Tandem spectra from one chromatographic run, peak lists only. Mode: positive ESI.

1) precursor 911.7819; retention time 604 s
moz = np.array([599.4979,911.7741,601.5136,597.4814,879.7339,59.0627,263.2345,337.2718,861.7261,896.7642])
height = np.array([100.0,83.6,29.8,25.6,14.2,9.5,3.8,2.8,2.8,2.7])

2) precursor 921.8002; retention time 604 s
moz = np.array([576.5021,904.7394,600.5023,575.4984,624.5013,599.4985,602.5171,911.7730,601.5136,622.4852,648.5011,626.5173,623.4980,574.4852,621.4826,650.5160,918.8082,625.5125,573.4819,647.4967,337.2709,339.2865,886.7299,598.4851,311.2339,597.4818,287.2348,649.5112])
height = np.array([100.0,92.4,84.1,60.6,57.2,54.2,52.2,37.6,29.4,28.6,26.9,25.3,24.8,17.9,13.0,12.9,11.7,10.9,10.5,10.1,8.9,7.5,7.2,6.0,5.5,5.5,5.4,5.1])

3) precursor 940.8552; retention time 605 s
moz = np.array([925.7195,88.1133,921.7640])
height = np.array([100.0,46.1,4.0])

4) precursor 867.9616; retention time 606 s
moz = np.array([832.7334,535.4674,575.4993,573.4827,559.4669,561.4846,549.4849,537.4832,794.7199,521.4533,577.5161,495.4390,587.5004,547.4682,533.4529,815.7062,601.5153,523.4664,545.4563,563.4980])
height = np.array([100.0,23.7,20.6,19.3,16.1,12.7,12.7,12.7,11.8,11.4,8.8,8.5,8.4,8.0,7.3,6.0,3.4,3.3,2.2,2.0])

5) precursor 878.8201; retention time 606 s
moz = np.array([832.7338,878.8074,102.1281,535.4677,575.4985,794.7174,559.4673,573.4787,561.4821,537.4868,549.4861,495.4364,577.5117,521.4509,547.4673,815.6996,587.5038,867.7936,533.4576,867.6750,523.4616,868.7271])
height = np.array([100.0,35.0,19.6,17.9,14.9,14.9,13.4,13.0,12.3,11.8,8.9,8.1,7.8,7.6,6.0,5.9,5.5,4.5,3.8,3.7,3.6,3.0])

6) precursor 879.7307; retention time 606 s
moz = np.array([879.7344,832.7311,535.4657,575.5004,794.7151,102.1279,573.4830,537.4818,559.4641,549.4835,521.4526,561.4794,577.5143,587.5054,601.5104,547.4649,184.0721,533.4508,495.4376,867.6994,597.4810,815.7139,563.4984,599.4883,545.4496,797.6930,867.6615,598.4760])
height = np.array([100.0,73.4,12.6,10.7,10.4,9.2,8.8,7.6,7.1,7.0,6.6,6.3,6.2,4.5,4.3,4.1,4.1,4.1,4.0,3.6,3.1,2.7,2.2,2.0,1.7,1.7,1.6,1.6])

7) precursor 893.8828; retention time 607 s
moz = np.array([879.7349,832.7328,878.7137,878.8098,879.8082,575.5018,573.4843,535.4687,561.4793,537.4826,597.4802,559.4642,549.4858,521.4522,794.7143,495.4396,867.8040,577.5085,547.4662,815.7135,533.4496,601.5127,523.4709,867.7153])
height = np.array([100.0,44.8,43.6,16.3,12.0,7.7,5.8,5.5,4.8,4.2,4.0,3.9,3.9,3.6,3.0,2.9,2.6,2.6,2.6,2.4,2.4,2.3,2.1,2.1])

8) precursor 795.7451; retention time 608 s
moz = np.array([522.4572,496.4417,550.4880,578.5195,495.4371,521.4531,524.4713,549.4850,577.5143,523.4691,552.5045,778.6934,551.4979])
height = np.array([100.0,83.6,66.4,64.4,49.5,47.4,34.6,26.2,20.3,19.2,5.6,4.0,3.5])

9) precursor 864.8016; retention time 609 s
moz = np.array([858.7469,561.4841,599.4974,601.5125,563.4983,559.4683,841.7228,573.4839,585.4826,88.1129,577.5146,587.5001,551.4962,575.4986,823.7122,337.2721])
height = np.array([100.0,45.3,31.9,23.0,16.3,14.7,13.1,8.0,7.8,7.7,6.6,5.4,4.0,4.0,2.1,2.0])

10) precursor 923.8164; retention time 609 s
moz = np.array([906.7568,626.5190,602.5187,624.5026,600.5031,625.5148,601.5143,576.5032,599.4984,650.5165,864.7084,628.5332,623.4986,858.7479,575.4988,577.5067,864.7804,652.5334,888.7446,649.5119,627.5297,920.8130,574.4860,578.5101,598.4872,573.4830,337.2718,561.4842])
height = np.array([100.0,72.4,47.6,33.4,32.1,31.5,28.1,20.3,19.6,16.4,15.7,15.2,15.0,13.6,11.1,11.1,10.0,8.5,8.0,7.0,6.8,6.7,6.0,5.5,4.6,3.9,3.9,3.5])

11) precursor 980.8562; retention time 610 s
moz = np.array([970.7788,980.8558,625.5112,102.1280,923.7792,649.5134,623.4994,953.7485,697.5128,906.7516])
height = np.array([100.0,39.9,17.0,15.6,8.0,7.6,7.1,3.7,2.4,2.1])

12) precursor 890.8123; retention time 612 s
moz = np.array([884.7645,890.8062,587.4982,88.1132,589.5147,599.4987,867.7360,577.5139,597.4828,585.4844,603.5284,575.4986,601.5164,579.5302,873.7432,866.8231,625.5204,563.4962])
height = np.array([100.0,96.4,32.8,22.4,17.0,16.2,14.9,11.7,9.2,8.3,6.3,4.7,4.7,3.2,3.0,2.9,2.4,2.1])

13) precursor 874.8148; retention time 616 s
moz = np.array([577.5060,576.5024,601.5065,857.7444,600.5034,575.4959,574.4884,578.5192,579.5222,599.5012,603.5223,602.5196,839.7355,573.4849,871.9667,263.2357,261.2206,856.7430,264.2393,262.2249,313.2727,314.2770])
height = np.array([100.0,96.8,93.1,88.9,76.1,67.4,35.9,29.2,29.0,23.4,21.6,17.0,10.5,9.9,7.4,4.2,3.1,2.9,2.9,2.7,2.5,2.1])

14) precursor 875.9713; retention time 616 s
moz = np.array([577.5076,576.5031,601.5078,578.5133,602.5131,575.4957,858.7495,600.5040,579.5220,574.4889,603.5219,857.7454,599.4998,580.5256,604.5275,573.4832,840.7382,872.9672,263.2340,264.2378])
height = np.array([100.0,80.2,73.5,55.9,44.6,42.2,41.4,40.3,19.5,15.9,12.4,10.2,8.8,8.1,7.0,4.1,3.9,3.1,2.6,2.1])

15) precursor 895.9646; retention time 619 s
moz = np.array([834.7494,575.4991,561.4850,537.4836,535.4664,577.5153,563.5004,549.4829,589.5145,547.4680,551.5001,623.4954])
height = np.array([100.0,31.5,31.0,30.6,14.4,10.9,8.6,6.2,6.0,4.2,4.0,2.4])

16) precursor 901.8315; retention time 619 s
moz = np.array([601.5117,603.5242,602.5153,884.7644,604.5280,599.4984,600.5021,605.5360,577.5085,625.5145,575.4980,606.5402,881.7527,627.5231,597.8581,628.5261,578.5125,597.4818,866.7534,613.8878,898.8978,576.5009,579.5203,339.2861,898.7803,263.2351,626.5193])
height = np.array([100.0,70.3,62.9,49.4,47.5,46.7,20.5,12.9,10.6,10.4,10.1,9.7,8.2,7.7,7.3,6.6,5.5,5.2,4.7,4.1,4.0,3.7,3.4,3.2,3.2,3.0,2.9])

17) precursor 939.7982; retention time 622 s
moz = np.array([939.8068,860.7645,563.4999,561.4830,601.5142,587.4997,575.5011,59.0625,603.5310,589.5151,843.7386,573.4811,565.5149,577.5163])
height = np.array([100.0,89.7,36.8,29.9,23.5,17.5,15.9,9.9,8.4,6.3,5.6,5.2,4.0,2.7])

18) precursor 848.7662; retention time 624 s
moz = np.array([549.4799,575.4952,551.4954,848.7568,577.5103,603.5270,831.7350,577.0641,846.0432,313.2718,263.2355,547.4666,239.2358,573.6599,577.2509,576.5037,265.2511,813.7241,576.8662,523.4663])
height = np.array([100.0,95.3,80.9,62.3,51.0,45.5,12.9,7.6,6.5,6.0,5.8,5.0,4.8,3.5,3.5,3.3,3.1,2.9,2.9,2.0])

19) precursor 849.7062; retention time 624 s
moz = np.array([576.4996,575.4959,552.4998,550.4850,551.4968,549.4818,578.5151,577.5123,604.5328,603.5292,832.7388,847.0435,313.2716,263.2353,239.2354,548.4705,814.7264,574.6580])
height = np.array([100.0,98.8,68.6,65.9,58.8,55.0,42.9,29.7,27.6,12.4,8.7,5.2,3.1,3.1,2.9,2.5,2.2,2.1])

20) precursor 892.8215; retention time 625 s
moz = np.array([886.7789,589.5141,892.8225,587.5000,599.4973,601.5153,869.7521,591.5285,868.8384,88.1127,613.5151,575.4982,577.5118])
height = np.array([100.0,32.0,22.2,15.0,15.0,12.3,10.3,7.1,6.1,5.7,3.2,2.9,2.6])

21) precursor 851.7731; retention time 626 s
moz = np.array([851.7739,369.3491,577.5049,578.5114,688.5969,552.4980,551.4926,576.5021,553.5051,554.5064,550.4844,579.5208,580.5226,605.5374,575.4962,606.5432,604.5355,549.4795])
height = np.array([100.0,44.1,17.6,16.5,12.5,9.9,8.4,6.9,6.5,4.4,4.2,3.4,2.7,1.6,1.6,1.6,1.1,1.1])

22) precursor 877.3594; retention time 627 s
moz = np.array([577.5098,601.5121,575.4969,603.5223,578.5157,579.5215,576.5037,602.5191,604.5266,580.5254,860.7637,859.7610,265.2507,605.5379,263.2346])
height = np.array([100.0,54.8,54.3,51.1,44.7,36.4,27.6,27.2,21.3,14.9,5.7,3.8,2.6,2.6,2.5])

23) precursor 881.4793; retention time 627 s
moz = np.array([877.7890,577.5068,603.5220,578.5140,579.5214,576.5029,602.5173,604.5239,876.7844,580.5237,575.4990,601.5155,860.7601,605.5381,859.7564,265.2485])
height = np.array([100.0,68.6,66.0,63.9,56.1,42.4,38.5,36.7,33.6,29.8,12.2,9.3,8.1,4.4,3.5,2.1])

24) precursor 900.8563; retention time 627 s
moz = np.array([601.5120,883.7654,603.5262,599.4984,627.5290,865.7572,575.4993,602.5433,577.5134,603.1150,339.2878,897.9089,263.2359,265.2519,603.3062,881.7385,605.1373,605.5376,602.9111,578.5170,604.5664,629.5439,579.5206,602.9519,337.2718,245.2254,877.7900,602.7617])
height = np.array([100.0,75.8,75.1,25.6,19.6,10.8,10.3,10.2,10.2,9.3,9.2,8.8,8.5,7.1,6.2,5.8,5.2,4.4,3.8,3.5,3.4,3.4,3.1,3.0,2.8,2.5,2.3,2.3])

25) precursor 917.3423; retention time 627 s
moz = np.array([917.3380,612.8810,613.8878,601.5116,603.5274,611.8766,614.8928,914.3990,599.4977])
height = np.array([100.0,75.9,55.9,20.1,14.2,9.0,5.9,1.8,1.8])

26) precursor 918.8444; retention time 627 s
moz = np.array([613.8865,614.8907,612.8807,918.8398,917.3388,611.8737,88.1131,615.8951])
height = np.array([100.0,55.4,40.8,13.2,11.5,3.3,3.0,2.9])

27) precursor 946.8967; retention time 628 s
moz = np.array([944.8566,88.1131,924.7897,603.5306,577.5129,89.1160,907.7686,625.5122])
height = np.array([100.0,13.7,11.7,5.2,2.6,2.6,2.3,2.1])

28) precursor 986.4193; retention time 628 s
moz = np.array([944.8548,946.8596,986.4101,924.7911,88.1131,946.7487,947.3777,102.1279,603.5278,907.7606])
height = np.array([100.0,62.6,37.3,11.2,9.9,5.6,5.4,3.7,3.4,2.4])

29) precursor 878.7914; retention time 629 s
moz = np.array([878.7938,601.5142,579.5187,578.5132,604.5267,605.5307,577.5076,580.5239,603.5220,581.5269,576.4999,861.7640,602.5172,606.5405,575.4990,875.9720,607.5453])
height = np.array([100.0,21.3,15.2,14.7,11.5,9.4,8.4,7.5,6.6,4.3,3.0,2.5,2.3,0.7,0.6,0.5,0.5])

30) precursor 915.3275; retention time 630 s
moz = np.array([915.3271,611.8766,610.8699,879.7352,612.8821,613.8868,609.8610,59.0628,614.8912,912.3882])
height = np.array([100.0,29.2,27.3,24.6,16.9,6.0,2.3,1.1,0.7,0.6])

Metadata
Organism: Homo sapiens
Material: plasma
Project: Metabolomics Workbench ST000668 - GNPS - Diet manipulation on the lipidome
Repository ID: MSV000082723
